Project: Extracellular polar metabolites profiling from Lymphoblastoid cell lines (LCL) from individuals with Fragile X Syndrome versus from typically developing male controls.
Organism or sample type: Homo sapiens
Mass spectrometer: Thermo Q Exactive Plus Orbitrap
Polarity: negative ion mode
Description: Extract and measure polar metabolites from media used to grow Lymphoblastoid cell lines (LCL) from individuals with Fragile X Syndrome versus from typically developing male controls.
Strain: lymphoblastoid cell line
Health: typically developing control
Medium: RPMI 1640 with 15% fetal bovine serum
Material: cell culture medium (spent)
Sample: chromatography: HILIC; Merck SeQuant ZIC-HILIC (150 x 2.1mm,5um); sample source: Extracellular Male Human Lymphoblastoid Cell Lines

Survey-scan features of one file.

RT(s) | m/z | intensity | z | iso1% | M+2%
8 | 109.039 | 2.5e6 | - | - | -
18 | 106.040 | 1.7e7 | - | - | -
18 | 109.039 | 3.2e6 | - | - | -
18 | 121.051 | 1.4e6 | - | - | -
18 | 105.045 | 1.3e6 | 1 | 8 | -
18 | 134.035 | 1.3e6 | - | - | -
18 | 123.055 | 9.6e5 | - | - | -
18 | 147.067 | 7.7e5 | - | - | -
29 | 105.045 | 1.1e6 | - | - | -
29 | 134.035 | 9.5e5 | - | - | -
42 | 106.040 | 1.6e7 | - | - | -
42 | 109.039 | 3.1e6 | - | - | -
42 | 134.035 | 1.3e6 | - | - | -
45 | 105.045 | 9.5e5 | - | - | -
62 | 109.039 | 2.5e6 | - | - | -
62 | 82.028 | 1.0e6 | - | - | -
62 | 105.045 | 1.0e6 | 1 | 10 | -
62 | 147.067 | 8.6e5 | - | - | -
72 | 107.035 | 6.7e6 | - | - | -
72 | 116.927 | 1.8e6 | - | - | -
72 | 134.035 | 1.3e6 | - | - | -
72 | 105.045 | 1.3e6 | - | - | -
72 | 81.044 | 7.2e5 | - | - | -
77 | 109.039 | 3.0e6 | - | - | -
77 | 131.035 | 2.0e6 | - | - | -
77 | 123.055 | 8.6e5 | - | - | -
77 | 147.067 | 8.3e5 | - | - | -
87 | 123.055 | 7.3e5 | - | - | -
88 | 121.051 | 1.2e6 | 1 | 6 | -
88 | 134.035 | 1.1e6 | - | - | -
88 | 105.045 | 9.9e5 | - | - | -
97 | 131.035 | 1.3e6 | - | - | -
106 | 109.039 | 2.5e6 | - | - | -
106 | 134.035 | 9.5e5 | - | - | -
106 | 121.051 | 9.3e5 | - | - | -
106 | 105.045 | 8.4e5 | - | - | -
107 | 83.024 | 3.0e6 | - | - | -
107 | 82.028 | 1.0e6 | 1 | 5 | -
107 | 123.055 | 7.5e5 | - | - | -
107 | 107.043 | 6.8e5 | - | - | -
